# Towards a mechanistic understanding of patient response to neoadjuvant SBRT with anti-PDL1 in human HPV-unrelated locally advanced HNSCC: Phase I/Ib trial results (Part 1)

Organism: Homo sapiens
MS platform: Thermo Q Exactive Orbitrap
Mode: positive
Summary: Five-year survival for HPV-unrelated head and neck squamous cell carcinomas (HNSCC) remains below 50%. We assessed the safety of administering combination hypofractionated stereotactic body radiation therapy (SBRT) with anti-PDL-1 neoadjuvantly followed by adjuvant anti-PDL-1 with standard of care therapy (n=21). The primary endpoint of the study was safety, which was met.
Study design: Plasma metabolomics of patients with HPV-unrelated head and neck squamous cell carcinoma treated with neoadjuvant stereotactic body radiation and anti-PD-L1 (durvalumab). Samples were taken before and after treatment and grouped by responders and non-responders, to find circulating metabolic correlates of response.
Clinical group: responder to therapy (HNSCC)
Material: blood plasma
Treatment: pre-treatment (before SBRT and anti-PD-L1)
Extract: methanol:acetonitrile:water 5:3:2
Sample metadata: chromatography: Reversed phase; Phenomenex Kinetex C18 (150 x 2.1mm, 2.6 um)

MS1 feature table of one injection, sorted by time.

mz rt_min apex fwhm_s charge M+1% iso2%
149.071 1.75 6.4e4 9 - - -
109.522 1.75 5.6e4 7 - - -
110.522 1.75 5.4e4 10 - - -
103.059 1.75 5.0e4 14 - - -
197.154 1.75 3.8e4 2 - - -
130.159 1.76 2.5e5 3 - - -
83.050 1.76 5.1e4 2 - - -
280.154 1.76 2.4e5 2 - - -
114.128 1.76 2.0e5 1 - - -
159.084 1.76 1.2e5 4 - - -
476.306 1.76 1.0e5 2 - - -
73.066 1.76 4.7e4 10 - - -
190.050 1.76 4.1e4 3 - - -
195.088 1.78 1.5e5 9 - - -
287.100 1.78 1.4e5 1 - - -
447.140 1.78 1.7e5 2 - - -
197.129 1.78 1.6e5 1 - - -
737.843 1.78 1.5e5 1 - - -
829.821 1.78 1.4e5 2 - - -
429.129 1.79 2.2e5 4 - - -
171.138 1.79 1.3e5 2 - - -
688.548 1.79 1.3e5 2 - - -
737.507 1.80 1.2e5 2 - - -
366.139 1.80 1.5e5 2 - - -
850.139 1.80 1.3e5 3 - - -
657.233 1.80 1.2e5 2 - - -
851.898 1.81 1.5e5 3 - - -
121.029 1.81 1.5e5 3 - - -
292.103 1.81 1.5e5 3 - - -
204.087 1.81 1.3e5 4 - - -
186.076 1.81 1.2e5 4 - - -
236.070 1.81 1.2e5 3 - - -
294.094 1.83 1.4e5 3 - - -
239.091 1.83 1.4e5 2 - - -
185.165 1.83 1.4e5 3 - - -
299.149 1.83 2.3e5 2 - - -
135.080 1.83 1.4e5 2 - - -
109.102 1.84 1.3e5 7 - - -
165.076 1.84 1.0e5 2 - - -
172.133 1.84 2.2e5 3 - - -
211.144 1.84 2.1e5 2 - - -
227.154 1.84 1.4e5 2 - - -
81.521 1.84 1.4e5 5 - - -
123.041 1.84 1.4e5 6 - - -
286.201 1.84 1.4e5 2 - - -
88.040 1.84 1.1e5 6 - - -
481.218 1.84 1.1e5 1 - - -
224.063 1.84 1.1e5 7 - - -
208.039 1.84 8.8e4 5 - - -
167.999 1.84 8.2e4 6 - - -
177.102 1.84 7.2e4 2 - - -
372.022 1.84 6.6e4 4 - - -
153.091 1.84 6.6e4 6 - - -
147.056 1.84 6.1e4 11 - - -
183.102 1.84 6.1e4 4 - - -
251.185 1.85 1.6e5 3 - - -
480.157 1.85 1.3e5 6 - - -
155.107 1.85 1.2e5 3 - - -
310.201 1.85 1.1e5 2 - - -
182.985 1.85 1.1e5 5 - - -
288.004 1.85 1.0e5 4 - - -
82.066 1.85 8.9e4 11 - - -
99.045 1.85 8.3e4 9 - - -
131.053 1.85 7.7e4 10 - - -
174.149 1.85 7.1e4 6 - - -
446.120 1.85 6.5e4 6 - - -
158.081 1.85 5.4e4 8 - - -
169.086 1.85 5.1e4 6 - - -
72.082 1.85 1.5e5 7 - - -
332.243 1.85 1.4e5 2 - - -
80.050 1.85 1.0e5 7 - - -
199.180 1.85 8.0e4 6 - - -
154.086 1.85 7.1e4 6 - - -
95.086 1.85 7.0e4 3 - - -
171.102 1.85 6.6e4 3 - - -
304.175 1.86 2.5e5 9 - - -
555.176 1.86 2.1e5 7 - - -
237.102 1.86 1.9e5 2 - - -
116.107 1.86 1.4e5 5 - - -
102.536 1.86 1.4e5 5 - - -
378.240 1.86 1.4e5 5 - - -
508.188 1.86 1.3e5 5 - - -
82.639 1.86 1.3e5 3 - - -
195.993 1.86 1.2e5 7 - - -
264.180 1.86 1.2e5 6 - - -
81.071 1.86 1.2e5 3 - - -
464.131 1.86 1.1e5 7 - - -
112.018 1.86 1.1e5 6 - - -
90.092 1.86 1.1e5 8 - - -
203.066 1.86 1.1e5 5 - - -
85.085 1.86 1.1e5 12 - - -
111.056 1.86 1.1e5 6 - - -
86.061 1.86 9.8e4 10 - - -
90.527 1.86 9.7e4 4 - - -
236.149 1.86 9.1e4 5 - - -
135.117 1.86 9.1e4 5 - - -
99.056 1.86 9.1e4 7 - - -
371.327 1.86 8.9e4 3 - - -
206.081 1.86 8.7e4 1 - - -
123.049 1.86 8.3e4 6 - - -
